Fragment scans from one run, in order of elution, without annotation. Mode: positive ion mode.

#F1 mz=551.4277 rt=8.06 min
#Product m/z, intensity
105.0698, 0.19
111.0621, 0.21
166.0853, 0.26
169.0665, 0.17
171.1043, 0.16
173.0977, 0.18
186.1468, 0.24
193.0770, 0.16
239.1225, 0.83
239.1599, 0.25
240.1358, 0.34
257.2557, 0.17
260.8824, 0.16
291.1496, 0.16
293.1720, 0.17
295.1521, 0.31
296.3094, 0.16
301.1866, 0.18
313.1825, 0.18
313.2766, 0.36
314.2760, 0.17
326.0658, 0.16
327.2878, 0.16
361.8420, 0.16
377.2506, 0.19
409.7600, 0.18
415.2920, 0.16
432.3516, 0.19
435.0517, 0.19
479.3445, 0.18
489.2829, 0.18
515.3580, 0.16
548.4086, 0.41
549.4052, 1.00
549.4633, 0.20
549.5573, 0.16

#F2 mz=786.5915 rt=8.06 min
#Product m/z, intensity
185.0875, 0.37
291.1123, 0.34
365.1368, 0.66
462.2672, 0.42
483.2753, 0.34
485.2854, 0.37
533.3848, 0.40
620.4193, 0.42
645.1545, 0.37
682.1429, 0.37
731.4665, 0.36
741.9754, 0.36
749.4639, 0.35
749.5020, 0.43
759.0321, 0.52
765.4556, 0.39
766.0004, 0.37
766.1644, 0.64
767.4950, 0.39
774.9867, 0.42
781.3828, 0.35
782.5533, 0.61
783.5399, 1.00
783.8439, 0.82
783.8815, 0.61
784.1718, 0.41
784.4025, 0.52
784.5199, 0.87
784.7391, 0.40
784.8640, 0.69
785.0325, 0.42

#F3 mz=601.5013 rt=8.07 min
#Product m/z, intensity
109.0635, 0.11
123.0815, 0.11
150.9938, 0.10
167.1086, 0.16
177.1238, 0.11
204.1060, 0.11
207.1285, 0.12
209.8678, 0.11
230.0531, 0.12
252.1810, 0.10
265.9589, 0.15
283.7393, 0.11
286.2369, 0.11
303.1328, 0.12
305.1893, 0.12
321.1656, 0.11
331.1610, 0.10
336.2450, 0.10
341.3840, 0.11
343.1536, 0.10
345.2018, 0.30
384.0561, 0.11
399.1860, 0.11
417.2570, 0.11
449.4116, 0.11
488.9399, 0.13
491.3035, 0.10
497.4188, 0.12
533.3887, 0.20
535.3877, 0.19
543.6620, 0.11
545.3929, 0.10
546.3686, 0.13
579.8979, 0.11
598.4213, 0.22
599.4492, 1.00

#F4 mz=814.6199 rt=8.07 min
#Product m/z, intensity
132.9846, 0.35
184.0743, 0.35
189.1186, 0.43
391.9208, 0.35
414.2282, 0.34
444.3755, 0.35
531.4306, 0.39
533.3728, 0.45
545.8389, 0.38
552.3812, 0.38
619.8398, 0.36
715.1921, 0.37
741.4772, 0.34
766.1600, 0.36
766.4965, 0.41
772.1494, 0.36
810.0177, 0.59
810.5823, 0.68
811.2002, 0.51
811.5651, 0.61
811.7165, 0.43
812.5385, 0.55
812.5773, 1.00
812.8837, 0.34
812.8975, 0.55

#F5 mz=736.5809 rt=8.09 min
#Product m/z, intensity
98.0290, 0.24
158.9746, 0.24
161.0650, 0.30
196.1620, 0.24
233.0793, 0.34
283.1234, 0.24
297.1488, 0.24
323.1963, 0.24
329.1360, 0.25
339.2235, 0.24
353.2391, 0.34
389.2000, 0.35
391.2441, 0.37
413.2414, 0.27
469.3155, 0.25
477.2571, 0.26
482.2574, 0.26
482.3109, 0.25
503.5359, 0.24
578.3188, 0.24
663.4534, 0.33
681.1931, 0.31
692.1573, 0.23
702.5070, 0.26
717.4639, 0.40
719.0157, 0.45
719.5235, 0.36
721.4493, 0.24
732.5079, 0.44
733.1597, 0.26
733.4812, 1.00
734.5016, 0.67
734.5487, 0.57

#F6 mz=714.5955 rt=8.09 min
#Product m/z, intensity
108.0855, 0.11
123.0837, 0.07
145.1838, 0.08
206.2424, 0.08
211.0908, 0.12
212.1094, 0.07
245.2228, 0.08
250.2500, 0.18
250.2993, 0.07
262.2534, 1.00
263.2502, 0.41
280.2584, 0.13
283.1154, 0.11
333.1792, 0.09
401.2227, 0.07
403.2271, 0.09
433.2206, 0.15
457.2190, 0.08
461.2561, 0.15
468.1433, 0.08
516.4794, 0.21
517.4754, 0.13
518.4979, 0.08
519.4834, 0.09
534.4862, 0.15
623.4572, 0.07
624.4678, 0.10
649.1511, 0.08
669.5192, 0.07
678.4140, 0.09
697.5665, 0.07
707.1264, 0.09
711.5093, 0.08
711.9520, 0.07
712.4601, 0.09
712.5132, 0.13

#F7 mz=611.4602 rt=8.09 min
#Product m/z, intensity
101.0606, 0.34
151.1478, 0.36
155.1095, 0.50
210.1157, 0.39
212.0978, 0.38
313.2689, 0.59
331.2173, 0.41
355.1852, 0.36
411.3587, 0.76
412.4333, 0.35
476.3713, 0.41
491.5422, 0.40
555.3625, 0.38
565.3372, 0.34
573.4276, 0.38
573.8800, 0.44
579.4384, 0.37
598.1649, 0.42
607.4460, 0.34
608.4694, 0.56
608.5298, 0.37
609.3377, 0.50
609.4268, 0.35
609.4362, 0.92
609.4499, 1.00

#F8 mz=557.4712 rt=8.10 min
#Product m/z, intensity
95.0475, 0.29
102.0787, 0.33
151.1185, 0.39
161.0927, 0.30
168.0645, 0.39
181.0972, 0.28
195.0967, 0.28
223.1357, 0.36
225.1631, 0.28
230.1226, 0.32
261.1424, 0.42
275.1262, 0.77
275.1598, 0.30
277.1382, 0.57
288.2558, 0.44
289.1377, 0.29
299.1540, 0.48
301.0970, 0.33
301.1419, 0.30
301.1705, 0.48
305.1721, 0.55
310.3701, 0.40
313.1896, 0.39
319.1760, 0.29
327.1620, 0.32
337.3289, 0.32
357.2720, 0.29
387.1837, 0.29
396.4257, 0.31
431.2319, 0.32
443.4329, 0.31
469.3488, 0.29
521.3207, 0.35
523.3658, 0.40
544.4415, 0.35
555.4199, 1.00

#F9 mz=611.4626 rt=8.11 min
#Product m/z, intensity
131.9524, 0.41
235.1116, 0.43
336.2668, 0.37
355.1851, 0.66
359.1847, 0.64
451.3613, 0.44
458.3123, 0.39
591.0754, 0.44
594.1299, 0.39
595.1434, 0.39
596.9738, 0.41
608.4454, 0.84
609.4262, 0.67
609.4637, 1.00
609.4727, 0.86
609.9282, 0.45

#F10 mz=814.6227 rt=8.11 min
#Product m/z, intensity
158.9645, 0.42
261.1413, 0.29
366.7495, 0.26
405.2720, 0.32
445.2856, 0.28
451.2303, 0.31
485.2904, 0.41
486.3095, 0.27
578.4000, 0.31
685.0754, 0.26
706.9252, 0.29
740.4919, 0.28
743.2109, 0.26
750.9726, 0.29
774.0016, 0.29
778.1232, 0.26
784.4263, 0.27
786.5166, 0.38
791.5323, 0.28
795.8260, 0.30
810.5383, 0.27
810.6060, 0.30
810.8705, 1.00
811.1812, 0.29
811.5420, 0.42
811.6711, 0.33
812.5260, 0.37
812.5374, 0.66
812.5642, 0.34
812.8511, 0.56

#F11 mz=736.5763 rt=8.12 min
#Product m/z, intensity
139.0724, 0.27
210.0811, 0.26
210.1070, 0.25
211.0990, 0.28
252.1051, 0.26
306.1489, 0.28
315.1989, 0.28
337.1718, 0.25
355.2488, 0.31
392.2477, 0.25
465.3549, 0.29
477.2502, 0.31
483.2497, 0.25
485.2878, 0.33
492.3624, 0.29
495.2612, 0.26
602.4409, 0.27
637.4446, 0.25
659.4870, 0.27
666.4761, 0.27
711.1136, 0.25
712.2701, 0.26
715.6761, 0.31
715.8197, 0.29
717.4709, 0.28
718.4781, 0.41
719.4547, 0.27
721.5025, 0.25
722.4589, 0.25
732.5164, 0.55
732.6448, 0.34
733.1435, 0.27
733.5090, 1.00
733.8240, 0.28
734.5063, 0.56
734.7940, 0.25

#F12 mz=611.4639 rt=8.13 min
#Product m/z, intensity
313.2764, 0.54
397.9350, 0.37
563.8338, 0.42
575.3759, 0.59
607.4459, 0.51
608.4282, 0.76
609.4351, 1.00
609.4544, 0.91
609.4716, 0.84

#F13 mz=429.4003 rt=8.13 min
#Product m/z, intensity
95.0858, 0.27
105.0706, 0.38
107.0852, 0.30
109.1007, 0.32
119.0867, 0.32
121.0629, 0.34
122.0664, 0.32
131.0860, 0.28
133.1013, 0.45
142.0775, 0.38
145.1011, 0.39
147.1176, 0.30
157.1007, 0.51
158.1063, 0.30
159.1161, 0.54
161.0993, 0.45
173.0954, 0.43
173.1320, 0.53
175.1110, 0.76
177.1678, 0.33
185.1292, 0.32
187.1469, 0.27
196.1254, 0.26
205.1640, 0.26
213.1606, 0.28
215.1400, 0.34
243.1700, 0.27
253.1937, 0.36
271.2090, 0.46
273.2527, 0.31
369.3128, 0.27
393.3502, 0.27
394.3615, 0.28
411.3586, 1.00
412.3625, 0.51
426.3683, 0.42

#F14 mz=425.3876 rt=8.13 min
#Product m/z, intensity
48.9969, 0.46
95.0881, 0.56
105.0674, 0.42
107.0500, 0.44
118.0810, 0.47
119.0885, 1.00
121.0950, 0.42
126.8290, 0.43
131.0808, 0.52
142.0665, 0.51
149.0985, 0.84
149.1325, 0.52
151.1476, 0.53
155.1118, 0.51
156.0891, 0.40
157.1002, 0.74
159.1348, 0.47
161.0900, 0.54
163.1383, 0.54
169.1022, 0.51
170.8444, 0.51
173.1328, 0.74
175.1117, 0.60
177.1289, 0.40
185.1407, 0.47
203.1438, 0.42
253.1998, 0.47
265.2035, 0.43
273.0359, 0.45
289.2251, 0.41
309.3195, 0.62
315.2696, 0.43
318.7457, 0.47
337.3284, 0.43
404.9273, 0.41
410.4320, 0.45

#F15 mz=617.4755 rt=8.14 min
#Product m/z, intensity
108.0915, 0.12
123.9012, 0.12
144.9082, 0.12
156.0643, 0.15
157.1069, 0.13
183.1149, 0.11
195.0964, 0.11
199.2232, 0.12
217.1402, 0.13
224.8078, 0.13
231.0946, 0.12
263.0865, 0.11
279.1253, 0.12
332.1657, 0.15
333.1665, 0.92
334.1689, 0.20
335.1941, 0.11
341.2220, 0.11
344.1670, 0.13
361.1979, 1.00
362.2014, 0.15
365.2274, 0.17
401.3100, 0.15
417.3012, 0.13
466.5048, 0.12
477.3708, 0.12
484.3495, 0.13
500.4386, 0.12
571.3951, 0.23
595.3756, 0.11
599.4263, 0.14
614.4599, 0.19
614.7305, 0.13
615.0778, 0.12
615.4166, 0.50
615.4745, 0.76

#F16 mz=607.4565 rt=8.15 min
#Product m/z, intensity
183.0610, 0.16
197.1191, 0.16
213.1151, 0.21
237.1105, 0.24
263.1284, 0.24
301.8733, 0.15
321.1616, 0.22
346.6837, 0.19
349.2754, 0.19
383.1683, 0.33
389.2466, 0.19
447.2761, 0.18
487.3414, 0.16
495.2877, 1.00
496.2924, 0.44
505.3117, 0.19
505.3482, 0.22
563.3815, 0.24
574.7748, 0.16
575.8766, 0.16
581.3920, 0.19
588.1724, 0.16
603.8890, 0.16
604.4225, 0.33
605.4357, 0.84

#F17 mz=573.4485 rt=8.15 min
#Product m/z, intensity
315.1566, 0.04
317.1718, 1.00
318.1740, 0.19
571.4400, 0.07

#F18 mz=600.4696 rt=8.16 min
#Product m/z, intensity
115.1137, 0.19
173.1532, 0.34
185.1350, 0.21
216.1332, 0.11
219.0684, 0.10
231.1935, 0.12
232.2071, 0.16
243.1745, 0.11
249.1361, 0.11
311.2260, 0.19
317.1677, 0.32
319.1444, 0.27
327.2518, 0.17
329.2292, 0.21
345.2018, 1.00
346.2132, 0.26
346.2913, 0.11
347.2215, 0.23
351.1820, 0.12
369.2094, 0.11
369.2526, 0.17
371.2363, 0.13
387.2734, 0.20
397.3182, 0.11
429.2767, 0.19
445.3130, 0.16
500.3183, 0.11
515.8267, 0.14
535.3994, 0.23
536.4019, 0.12
580.7063, 0.11
597.4697, 0.15
598.3760, 0.16
598.4393, 0.24
598.5626, 0.12

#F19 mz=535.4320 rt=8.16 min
#Product m/z, intensity
95.0842, 0.27
122.1015, 0.25
158.9592, 0.22
195.1014, 0.35
197.1183, 0.20
198.8472, 0.25
223.7684, 0.24
226.9506, 0.21
232.1023, 0.23
251.1273, 0.24
253.1414, 0.21
254.8719, 0.23
255.1532, 0.32
261.1455, 0.25
265.1580, 0.23
274.8097, 0.24
275.1592, 0.24
277.1537, 0.27
287.8030, 0.21
315.9046, 0.20
336.7952, 0.22
366.4367, 0.21
367.1336, 0.29
367.2784, 0.25
398.2007, 0.28
406.0884, 0.26
420.2921, 0.25
466.3929, 0.20
467.7208, 0.23
478.4168, 0.21
497.2627, 0.22
523.2829, 0.25
532.3515, 0.45
532.4048, 0.21
533.3697, 1.00
533.5084, 0.22

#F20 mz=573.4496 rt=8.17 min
#Product m/z, intensity
315.1581, 0.06
317.1721, 1.00
318.1737, 0.22
571.4091, 0.05

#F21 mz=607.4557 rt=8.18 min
#Product m/z, intensity
75.9471, 0.23
123.0771, 0.25
135.0034, 0.23
139.0701, 0.34
151.0720, 0.22
151.0891, 0.29
197.1184, 0.22
200.9530, 0.34
265.1423, 0.22
269.2020, 0.30
321.1545, 0.53
329.2009, 0.22
329.4102, 0.22
365.2126, 0.23
367.8166, 0.24
383.1689, 0.28
445.2562, 0.24
469.3241, 0.28
495.2917, 0.40
536.3981, 0.28
536.8721, 0.30
561.4666, 0.36
575.8839, 0.23
587.4261, 0.22
591.6266, 0.22
604.3770, 0.23
604.4246, 0.46
605.4329, 1.00

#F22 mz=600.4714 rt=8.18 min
#Product m/z, intensity
115.1102, 0.37
135.1260, 0.13
158.9675, 0.11
173.1550, 0.24
176.1327, 0.11
185.1302, 0.12
231.1970, 0.11
235.0964, 0.11
289.1207, 0.10
317.1716, 1.00
318.1767, 0.25
323.8576, 0.12
341.1636, 0.11
345.1992, 0.71
346.2152, 0.25
351.2833, 0.14
355.2975, 0.12
359.2329, 0.11
371.2353, 0.15
411.3516, 0.14
427.2881, 0.18
437.2029, 0.11
441.3058, 0.11
463.3367, 0.12
487.3140, 0.21
527.3859, 0.11
534.3853, 0.11
535.1595, 0.11
535.4107, 0.11
578.6918, 0.11
596.9156, 0.11
597.4283, 0.34
597.6246, 0.11
598.4398, 0.32
598.7145, 0.11
598.8069, 0.14

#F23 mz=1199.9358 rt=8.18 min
#Product m/z, intensity
107.9656, 0.54
129.9884, 0.61
210.9582, 0.53
231.1826, 0.57
285.1277, 0.56
317.1746, 0.86
374.1401, 0.53
377.2216, 0.52
453.2433, 0.73
501.2581, 0.54
509.0034, 0.56
536.4115, 0.67
553.3865, 0.57
566.9127, 0.58
580.4152, 0.60
593.3063, 0.56
608.3482, 0.63
634.0302, 0.68
670.3923, 0.62
691.4700, 0.66
701.5162, 0.54
739.9077, 0.57
760.4463, 0.56
849.5284, 0.71
887.5908, 0.62
982.6430, 0.65
1026.6737, 0.56
1147.0326, 0.54
1168.7059, 0.77
1170.2887, 0.66
1182.6018, 0.61
1197.3398, 0.57
1197.8026, 0.90
1197.8239, 0.62
1197.8413, 1.00
1198.2589, 0.57

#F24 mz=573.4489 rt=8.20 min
#Product m/z, intensity
315.1573, 0.04
317.1727, 1.00
318.1740, 0.24
319.1858, 0.07
571.4032, 0.05
571.4242, 0.04
571.4431, 0.07

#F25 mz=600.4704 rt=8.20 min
#Product m/z, intensity
117.0850, 0.06
163.1157, 0.05
178.8457, 0.05
185.1376, 0.11
197.9821, 0.05
214.1794, 0.06
225.0782, 0.08
226.9552, 0.05
233.1158, 0.07
242.9297, 0.05
315.1541, 0.10
317.1729, 1.00
318.1731, 0.22
319.1745, 0.07
319.2262, 0.05
333.1670, 0.06
341.1675, 0.05
343.1966, 0.05
345.2046, 0.21
347.2186, 0.09
351.2462, 0.05
370.2502, 0.05
387.2660, 0.05
388.2825, 0.05
427.3008, 0.07
429.2859, 0.06
433.2537, 0.05
515.3688, 0.05
545.3602, 0.06
577.0429, 0.05
596.8955, 0.21
597.4221, 0.19
597.5272, 0.05
597.8925, 0.09
598.4360, 0.10

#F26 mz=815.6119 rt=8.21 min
#Product m/z, intensity
365.1300, 0.35
405.2562, 0.18
471.3340, 0.29
529.3243, 0.18
611.4327, 0.25
737.6704, 0.16
749.5013, 0.17
762.4496, 0.16
766.1758, 0.16
766.5624, 0.17
778.0128, 0.18
800.7686, 0.19
802.5201, 0.19
805.8975, 0.17
805.9438, 0.16
810.3027, 0.17
811.3646, 0.19
811.5167, 0.24
811.5673, 0.17
811.7339, 0.17
811.8538, 0.29
812.9738, 0.16
813.2022, 0.46
813.5300, 1.00
813.5668, 0.55
813.8401, 0.31
813.9781, 0.21
814.0188, 0.37

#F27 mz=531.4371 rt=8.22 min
#Product m/z, intensity
97.9975, 0.06
109.0655, 0.05
111.0809, 0.06
117.0720, 0.06
126.0421, 0.06
131.0812, 0.06
147.1142, 0.06
159.1085, 0.06
178.0910, 0.06
181.1238, 0.06
193.0797, 0.06
221.1231, 0.08
249.1270, 0.07
255.8446, 0.05
261.1473, 0.25
262.1475, 0.14
275.1606, 1.00
275.2256, 0.06
276.1620, 0.17
278.1828, 0.06
331.8290, 0.05
340.2605, 0.07
365.0757, 0.06
429.2929, 0.07
445.3441, 0.07
461.3354, 0.07
462.3568, 0.05
465.3848, 0.05
473.3333, 0.06
487.3405, 0.11
488.3726, 0.05
505.0092, 0.05
524.4989, 0.06
528.2766, 0.05
528.4173, 0.05
529.3688, 0.09

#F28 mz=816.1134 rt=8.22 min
#Product m/z, intensity
226.9465, 0.05
413.7628, 0.05
453.2559, 0.04
521.3836, 0.05
533.2728, 0.04
563.3527, 0.05
573.3950, 0.06
574.4116, 0.04
608.3676, 0.04
672.4267, 0.04
675.4644, 0.04
679.4526, 0.04
702.0322, 0.04
710.9384, 0.04
743.5902, 0.04
785.1391, 0.04
785.6240, 0.04
787.7546, 0.04
790.7899, 0.04
793.5145, 0.04
796.7493, 0.07
800.5202, 0.06
800.9929, 0.04
804.9994, 0.04
809.2240, 0.04
812.5283, 0.05
812.5842, 0.05
813.2065, 0.12
813.5321, 0.12
813.5669, 0.14
813.8364, 0.04
813.8974, 0.08
814.0493, 0.05
814.5702, 1.00

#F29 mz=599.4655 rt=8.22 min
#Product m/z, intensity
102.8778, 0.07
117.0892, 0.05
170.9667, 0.06
172.1075, 0.06
185.1361, 0.06
229.0979, 0.05
261.1037, 0.06
308.2121, 0.07
315.1516, 0.07
317.1718, 1.00
318.1742, 0.38
319.1405, 0.06
324.2870, 0.06
326.1016, 0.05
329.1844, 0.05
331.1968, 0.05
333.1659, 0.08
341.2198, 0.08
343.1818, 0.17
347.1842, 0.06
356.2764, 0.05
409.3494, 0.06
481.3317, 0.07
486.3464, 0.06
525.4395, 0.06
530.4315, 0.05
573.3986, 0.07
574.9016, 0.07
575.3955, 0.06
580.7312, 0.06
582.3665, 0.06
596.4067, 0.23
596.5191, 0.07
596.8918, 0.26
597.4224, 0.16
597.9080, 0.11

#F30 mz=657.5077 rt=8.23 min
#Product m/z, intensity
153.0877, 0.10
160.1224, 0.10
184.9332, 0.11
211.0895, 0.37
213.1212, 0.10
235.1298, 0.14
245.0727, 0.10
249.0705, 0.11
261.1507, 0.21
287.1729, 0.17
317.1779, 0.12
331.1945, 0.10
347.1617, 0.13
364.0657, 0.10
373.2712, 0.10
375.2238, 0.12
383.2142, 0.12
395.4441, 0.10
399.2145, 0.19
401.2261, 1.00
402.2346, 0.19
403.2482, 0.12
442.6666, 0.11
449.3187, 0.10
544.8402, 0.12
634.7462, 0.13
639.1627, 0.11
642.5023, 0.12
653.4943, 0.12
654.4176, 0.11
654.4950, 0.14
654.9293, 0.18
655.4250, 0.19
655.4716, 0.36

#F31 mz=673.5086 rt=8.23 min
#Product m/z, intensity
152.1125, 0.15
178.1733, 0.18
181.1185, 0.15
219.1346, 0.19
223.1622, 0.15
266.9846, 0.15
317.1751, 0.58
319.1907, 0.18
343.2235, 0.18
345.2030, 0.18
347.2145, 0.17
347.2842, 0.17
361.1877, 0.16
361.2311, 0.45
365.1365, 0.20
366.3382, 0.18
369.1869, 0.16
374.2015, 0.21
375.2447, 0.15
387.2179, 0.20
389.1933, 0.18
393.2288, 0.19
400.2218, 0.16
415.2056, 0.37
417.2240, 1.00
418.2299, 0.24
419.2310, 0.25
525.3600, 0.25
537.0655, 0.18
561.4099, 0.15
583.3843, 0.15
605.4873, 0.16
620.0476, 0.16
671.4880, 0.59
671.5811, 0.19
671.6605, 0.21

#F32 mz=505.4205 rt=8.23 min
#Product m/z, intensity
95.0846, 0.67
116.9924, 0.36
123.1101, 0.55
133.1015, 0.38
135.0981, 0.61
149.0112, 0.53
173.1029, 0.41
173.1317, 0.34
177.0602, 0.61
194.1284, 0.70
207.1428, 0.38
221.1124, 0.50
224.1169, 0.80
235.1268, 0.62
249.1423, 0.37
259.7843, 0.58
264.1652, 0.49
267.1609, 0.68
277.1721, 0.50
287.1931, 0.63
289.1239, 0.66
292.3417, 0.47
335.9058, 0.47
371.1534, 0.43
394.8828, 0.36
430.4267, 0.64
435.3585, 0.59
436.8410, 0.47
441.2828, 0.50
443.3447, 0.59
448.8425, 0.37
464.3601, 0.45
465.8869, 0.49
467.3345, 0.55
502.4250, 0.50
503.3818, 1.00

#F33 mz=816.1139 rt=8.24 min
#Product m/z, intensity
158.9674, 0.10
333.2054, 0.08
535.3898, 0.08
559.3419, 0.07
573.4042, 0.20
574.4078, 0.09
679.4426, 0.08
680.4453, 0.10
769.8043, 0.10
778.7288, 0.07
781.3610, 0.09
785.5132, 0.07
786.5367, 0.08
792.0252, 0.07
796.5325, 0.10
798.7440, 0.12
802.2172, 0.07
803.5226, 0.10
812.5466, 0.10
812.7881, 0.08
813.0204, 0.08
813.5348, 0.33
813.5737, 0.17
813.7590, 0.08
813.8475, 0.08
814.0043, 0.10
814.1737, 0.14
814.5664, 1.00

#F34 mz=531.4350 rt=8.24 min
#Product m/z, intensity
105.0678, 0.10
108.0959, 0.13
111.0433, 0.11
159.1075, 0.13
185.1065, 0.11
189.1433, 0.15
191.1065, 0.13
201.1424, 0.11
201.1960, 0.11
226.9529, 0.24
229.1403, 0.10
233.1188, 0.12
240.9624, 0.11
243.1529, 0.11
247.8608, 0.13
249.1397, 0.18
261.0300, 0.11
262.1557, 0.17
275.1628, 1.00
276.1648, 0.45
277.1326, 0.10
301.0005, 0.13
333.8828, 0.13
334.6899, 0.10
346.1996, 0.13
377.3126, 0.10
443.3493, 0.11
472.0151, 0.14
500.8666, 0.11
503.5539, 0.13
515.3357, 0.11
517.5726, 0.11
528.4278, 0.36
528.5330, 0.12
529.3387, 0.21
529.4328, 0.36

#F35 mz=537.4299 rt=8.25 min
#Product m/z, intensity
153.0485, 0.06
155.0997, 0.07
193.0771, 0.07
197.0152, 0.06
220.2725, 0.09
227.1938, 0.07
236.8836, 0.07
250.1830, 0.06
255.0910, 0.07
281.1594, 0.06
283.1669, 0.08
291.9239, 0.05
297.1660, 0.06
299.1747, 0.08
302.0191, 0.06
322.2565, 0.05
325.1904, 0.06
329.2371, 0.06
335.1812, 0.07
362.2773, 0.07
369.4127, 0.07
378.0817, 0.05
388.7387, 0.07
413.5002, 0.09
423.3152, 0.06
429.2809, 0.06
451.3616, 0.09
466.3682, 0.06
471.3355, 0.05
471.3744, 0.16
500.3639, 0.08
528.2633, 0.06
530.4366, 0.06
533.5831, 0.06
534.4334, 0.09
535.3936, 1.00

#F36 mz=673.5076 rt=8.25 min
#Product m/z, intensity
109.1009, 0.14
177.1689, 0.15
189.1296, 0.16
248.1489, 0.19
259.1603, 0.16
265.9565, 0.16
275.1269, 0.18
317.1720, 0.23
319.1840, 0.17
323.1925, 0.16
341.7591, 0.16
345.2038, 0.27
347.2110, 0.23
361.2320, 0.39
379.2366, 0.16
391.2142, 0.23
400.2234, 0.16
401.2419, 0.19
403.3729, 0.17
415.2074, 0.17
416.2143, 0.21
417.2221, 1.00
419.2386, 0.31
420.3134, 0.15
429.2809, 0.17
471.3323, 0.25
513.2747, 0.16
543.3729, 0.15
602.3956, 0.26
633.4398, 0.24
641.4478, 0.15
655.4604, 0.22
659.4721, 0.18
670.4807, 0.20
671.4951, 0.79
671.7800, 0.27

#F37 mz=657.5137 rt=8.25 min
#Product m/z, intensity
109.0656, 0.25
109.0989, 0.22
126.1047, 0.24
139.0326, 0.22
191.0265, 0.23
211.0909, 0.49
211.1298, 0.20
223.2100, 0.22
233.1149, 0.20
259.1584, 0.20
275.1763, 0.30
292.1618, 0.21
305.1791, 0.22
315.1530, 0.21
366.1559, 0.21
373.2408, 0.26
385.2571, 0.25
399.2279, 0.33
400.9961, 0.21
401.2320, 1.00
402.2402, 0.48
403.2293, 0.53
403.2738, 0.24
405.2251, 0.46
417.2138, 0.26
436.7292, 0.20
532.3527, 0.20
577.9509, 0.21
607.4170, 0.21
610.3759, 0.20
638.9169, 0.30
655.4651, 0.27
655.5159, 0.24
655.9487, 0.40

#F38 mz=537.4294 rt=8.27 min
#Product m/z, intensity
65.0955, 0.11
117.0658, 0.10
147.0445, 0.09
151.9730, 0.11
154.0837, 0.10
159.1102, 0.11
196.9959, 0.14
214.8582, 0.13
217.1173, 0.10
255.0982, 0.10
260.7766, 0.10
277.1760, 0.12
279.1633, 0.16
282.2779, 0.18
285.1954, 0.10
323.1392, 0.11
337.9798, 0.13
363.7857, 0.14
387.2820, 0.09
393.3045, 0.14
400.3989, 0.10
408.7791, 0.13
427.2485, 0.17
429.2773, 0.10
439.1600, 0.13
441.2253, 0.11
451.3072, 0.15
471.3427, 0.10
473.3516, 0.09
474.3645, 0.11
484.4221, 0.11
489.3654, 0.18
499.2677, 0.10
499.3552, 0.10
535.3260, 0.19
535.3995, 1.00

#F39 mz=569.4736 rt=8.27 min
#Product m/z, intensity
81.9754, 0.06
129.0743, 0.05
133.0972, 0.04
151.1064, 0.04
155.0677, 0.04
158.9637, 0.07
161.1308, 0.04
169.0898, 0.04
171.1257, 0.04
185.1352, 0.06
191.1068, 0.04
195.0997, 0.05
205.0820, 0.04
209.1227, 0.05
219.2704, 0.04
226.9526, 0.07
235.0907, 0.06
254.2699, 0.05
269.2285, 0.04
313.2012, 0.11
315.1532, 0.22
317.1722, 1.00
318.1821, 0.09
362.9290, 0.05
374.4524, 0.04
390.2384, 0.04
415.2292, 0.04
442.3287, 0.05
468.3419, 0.04
515.2911, 0.04
563.5616, 0.05
566.0375, 0.06
566.3820, 0.05
566.6532, 0.04
567.4264, 0.11
567.9178, 0.05

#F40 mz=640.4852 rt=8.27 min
#Product m/z, intensity
55.9406, 0.37
95.0535, 0.38
119.0970, 0.35
123.1214, 0.36
159.1203, 0.39
191.0292, 0.49
216.1252, 0.41
217.1086, 0.38
234.1038, 0.35
263.1551, 0.37
269.9174, 0.41
294.2017, 0.35
315.1639, 0.38
319.1835, 0.46
327.1840, 0.39
333.1859, 0.49
345.2386, 0.62
361.2527, 0.37
411.3613, 0.62
495.9636, 0.42
571.4037, 0.48
574.4097, 0.53
575.3650, 1.00
591.2069, 0.41
594.2231, 0.41
605.5225, 0.39
614.9295, 0.45
615.7286, 0.43
620.0835, 0.37
621.4014, 0.35
627.3940, 0.41
637.4540, 0.67
638.4392, 0.70
638.4886, 0.47
638.7455, 0.50
638.9535, 0.66

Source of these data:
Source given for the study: LapTop
Instrument: maXis
Study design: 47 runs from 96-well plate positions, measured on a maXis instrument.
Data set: LapTop v2
